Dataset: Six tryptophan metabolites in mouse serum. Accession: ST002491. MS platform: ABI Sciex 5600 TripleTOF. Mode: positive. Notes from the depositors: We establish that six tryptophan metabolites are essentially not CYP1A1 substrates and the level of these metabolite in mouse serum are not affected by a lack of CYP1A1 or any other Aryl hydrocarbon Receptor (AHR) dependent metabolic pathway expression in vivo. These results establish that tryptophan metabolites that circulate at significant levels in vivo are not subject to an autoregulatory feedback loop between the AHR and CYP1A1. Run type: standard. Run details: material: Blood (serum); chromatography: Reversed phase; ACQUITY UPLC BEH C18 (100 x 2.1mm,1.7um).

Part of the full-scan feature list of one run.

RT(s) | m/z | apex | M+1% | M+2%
326 | 162.0548 | 5.1e4 | 11 | -
326 | 184.0369 | 5.4e3 | - | -
342 | 359.1002 | 1.6e3 | - | -
354 | 111.1166 | 1.1e4 | - | -
361 | 134.0599 | 2.4e4 | 12 | -
387 | 206.0810 | 1.9e4 | 15 | -
387 | 228.0630 | 5.5e3 | 14 | -
387 | 130.0649 | 3.9e3 | - | -
387 | 188.0705 | 3.4e3 | - | -
387 | 160.0757 | 2.6e3 | - | -
387 | 301.0269 | 1.4e3 | - | -
402 | 162.0547 | 9.9e3 | - | -
402 | 144.0440 | 3.1e3 | - | -
409 | 146.0599 | 4.5e4 | 11 | -
409 | 118.0649 | 8.1e3 | - | -
421 | 167.1033 | 1.9e3 | - | -
421 | 354.1442 | 1.3e3 | - | -
435 | 180.0958 | 4.0e3 | - | -
437 | 176.0705 | 1.7e4 | 12 | -
437 | 175.0624 | 1.3e3 | - | -
440 | 149.0447 | 1.0e4 | - | -
440 | 321.1314 | 3.5e3 | 19 | -
442 | 408.1559 | 2.8e3 | - | -
452 | 148.0751 | 5.2e4 | 11 | -
454 | 185.1144 | 6.2e3 | 6 | -
480 | 186.2214 | 1.4e3 | 17 | -
482 | 288.1495 | 5.0e3 | 23 | -
506 | 220.0967 | 2.0e3 | - | -
513 | 190.0858 | 2.0e4 | 12 | -
513 | 130.0643 | 1.1e4 | 12 | -
513 | 189.0779 | 2.1e3 | - | -
516 | 172.0751 | 2.3e3 | 22 | -
516 | 331.2084 | 1.3e3 | 13 | -
566 | 279.0767 | 2.1e3 | - | -
601 | 213.1096 | 2.0e4 | 10 | -
601 | 191.1278 | 1.6e3 | - | -
606 | 233.1140 | 2.5e3 | 28 | -
608 | 211.1324 | 5.4e3 | 15 | -
608 | 233.1146 | 4.6e3 | 15 | -
611 | 246.2424 | 3.8e3 | - | -
620 | 226.1798 | 2.1e3 | - | -
627 | 277.0407 | 2.2e4 | 14 | 39
627 | 299.0225 | 5.2e3 | - | -
627 | 301.0199 | 2.0e3 | - | -
627 | 388.9894 | 1.4e3 | - | -
632 | 319.1609 | 2.1e3 | 23 | -
637 | 307.1074 | 1.3e3 | - | -
706 | 250.1776 | 6.4e3 | 16 | -
706 | 228.1956 | 3.3e3 | 16 | -
713 | 281.0507 | 3.4e3 | - | -
713 | 339.0543 | 2.7e3 | - | -
725 | 223.0633 | 1.2e4 | - | -
725 | 207.0318 | 1.5e3 | - | -
729 | 274.2736 | 4.0e4 | - | -
729 | 526.2920 | 1.4e3 | - | -
732 | 230.2483 | 1.6e3 | - | -
734 | 290.2688 | 5.6e3 | - | -
739 | 309.1306 | 1.3e4 | 16 | -
739 | 304.1760 | 1.6e3 | 20 | -
741 | 353.1569 | 4.5e3 | 20 | -
741 | 245.0781 | 2.6e3 | - | -
741 | 149.0230 | 1.3e3 | - | -
744 | 397.1831 | 5.9e3 | - | -
744 | 392.2277 | 2.0e3 | 28 | -
746 | 441.2088 | 3.4e3 | 24 | -
746 | 436.2535 | 2.2e3 | - | -
746 | 480.2796 | 1.8e3 | 24 | -
748 | 485.2357 | 1.4e3 | 46 | -
770 | 415.2109 | 5.9e3 | - | -
770 | 794.5689 | 2.0e3 | - | -
770 | 839.5123 | 1.3e3 | - | -
772 | 840.5149 | 1.6e3 | - | -
772 | 542.3217 | 1.4e3 | - | -
775 | 520.3385 | 6.8e3 | 33 | -
775 | 848.5369 | 2.8e3 | - | -
775 | 241.1408 | 2.2e3 | - | -
777 | 526.2923 | 8.0e3 | 37 | 15
777 | 838.5091 | 1.7e3 | - | -
777 | 500.2763 | 1.3e3 | - | -
779 | 350.2542 | 3.2e3 | - | -
779 | 781.0525 | 2.8e3 | - | -
779 | 821.5301 | 1.9e3 | 57 | -
779 | 780.0746 | 1.6e3 | - | -
779 | 865.5277 | 1.4e3 | - | -
779 | 779.5526 | 1.4e3 | - | -
779 | 545.3415 | 1.2e3 | - | -
782 | 756.1590 | 2.8e3 | - | -
782 | 771.5681 | 2.2e3 | - | -
782 | 814.5520 | 1.3e3 | 35 | -
784 | 399.2632 | 4.0e3 | - | -
784 | 391.2760 | 2.8e3 | - | -
784 | 798.5386 | 2.0e3 | - | -
786 | 502.2922 | 3.3e3 | - | -
786 | 544.3375 | 2.9e3 | - | -
786 | 811.6059 | 2.4e3 | - | -
786 | 826.5429 | 1.4e3 | - | -
789 | 415.2113 | 4.3e4 | 27 | -
789 | 437.1939 | 2.1e4 | - | -
789 | 795.0706 | 1.4e3 | - | -
791 | 759.5715 | 5.1e5 | - | -
